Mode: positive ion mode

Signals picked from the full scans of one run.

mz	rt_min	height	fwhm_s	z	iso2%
182.965	12.11	2.7e1	14	-	-
111.520	12.11	2.3e1	11	-	-
153.956	12.11	1.6e1	18	-	-
109.511	12.11	1.2e1	10	-	-
242.886	12.11	1.2e1	9	-	-
128.954	12.13	1.5e1	14	-	-
159.967	12.13	9.1e0	5	-	-
119.957	12.14	1.7e1	17	-	-
223.985	12.16	1.0e1	8	-	-
102.092	12.16	7.0e0	6	-	-
100.959	12.18	2.5e1	28	-	-
112.963	12.19	2.7e1	26	-	-
171.151	12.19	8.1e0	14	-	-
146.956	12.19	8.1e0	8	-	-
293.876	12.21	1.4e1	12	-	-
185.989	12.21	1.4e1	8	-	-
118.958	12.21	1.3e1	14	-	-
100.650	12.21	1.2e1	9	-	-
101.098	12.21	1.2e1	15	-	-
298.084	12.21	7.1e0	9	-	-
156.988	12.23	2.5e1	9	-	-
112.958	12.23	1.9e1	8	-	-
142.988	12.24	2.1e1	7	-	-
185.928	12.24	1.8e1	8	-	-
313.901	12.24	1.3e1	13	-	-
106.903	12.24	5.1e0	8	-	-
267.269	12.28	6.1e0	9	-	-
297.087	12.30	1.6e1	13	-	-
114.958	12.30	1.3e1	13	-	-
183.956	12.30	7.1e0	8	-	-
101.283	12.30	7.1e0	11	-	-
111.970	12.31	1.3e1	9	-	-
186.924	12.31	1.2e1	11	-	-
187.928	12.33	2.7e1	7	-	-
125.962	12.33	1.7e1	22	-	-
103.956	12.33	7.1e0	9	-	-
161.966	12.33	6.1e0	6	-	-
137.965	12.35	2.6e1	62	-	-
528.405	12.35	1.0e1	11	-	-
153.124	12.35	1.0e1	10	-	-
109.973	12.35	9.1e0	10	-	-
133.932	12.35	9.1e0	13	-	-
223.990	12.36	1.8e1	13	-	-
295.887	12.36	1.2e1	13	-	-
102.094	12.38	1.2e1	7	-	-
248.868	12.38	8.2e0	10	-	-
358.365	12.38	8.1e0	5	-	-
165.989	12.38	5.1e0	9	-	-
485.386	12.38	5.1e0	8	-	-
102.007	12.40	1.5e1	18	-	-
171.148	12.40	1.1e1	8	-	-
108.964	12.40	9.2e0	15	-	-
284.909	12.41	1.8e1	24	-	-
102.508	12.41	1.3e1	12	-	-
282.049	12.41	6.1e0	5	-	-
111.522	12.43	1.8e1	11	-	-
181.926	12.43	1.4e1	19	-	-
313.893	12.43	1.3e1	6	-	-
250.859	12.47	1.9e1	11	-	-
244.885	12.47	1.7e1	28	-	-
100.361	12.47	6.6e0	5	-	-
484.376	12.48	1.2e1	14	-	-
102.126	12.50	6.6e0	8	-	-
100.441	12.52	1.1e1	8	-	-
109.962	12.53	9.9e0	8	-	-
161.970	12.53	9.1e0	16	-	-
110.974	12.53	8.1e0	8	-	-
153.123	12.55	1.1e1	9	-	-
147.955	12.55	1.0e1	7	-	-
178.989	12.55	8.1e0	10	-	-
355.070	12.57	1.6e1	6	-	-
306.887	12.57	1.3e1	9	-	-
276.052	12.58	2.2e1	7	-	-
184.925	12.58	1.1e1	9	-	-
108.961	12.58	8.1e0	8	-	-
147.936	12.60	2.1e1	18	-	-
223.990	12.60	1.4e1	12	-	-
185.991	12.60	1.3e1	9	-	-
183.923	12.60	1.2e1	9	-	-
242.884	12.62	1.5e1	11	-	-
112.516	12.64	2.1e1	5	-	-
313.908	12.64	1.6e1	8	-	-
110.016	12.64	1.3e1	13	-	-
128.953	12.64	1.1e1	9	-	-
153.962	12.65	1.5e1	13	-	-
293.880	12.65	1.2e1	12	-	-
113.019	12.67	1.5e1	15	-	-
380.335	12.67	8.2e0	13	-	-
260.878	12.67	7.1e0	6	-	-
128.030	12.67	7.1e0	17	-	-
156.990	12.69	1.7e1	7	-	-
102.962	12.69	1.0e1	11	-	-
185.926	12.70	1.3e1	13	-	-
116.966	12.70	1.1e1	6	-	-
135.971	12.72	2.1e1	7	-	-
100.960	12.72	1.8e1	9	-	-
108.514	12.72	1.7e1	31	-	-
263.888	12.72	7.1e0	6	-	-
250.864	12.74	2.1e1	14	-	-
295.884	12.74	1.2e1	10	-	-
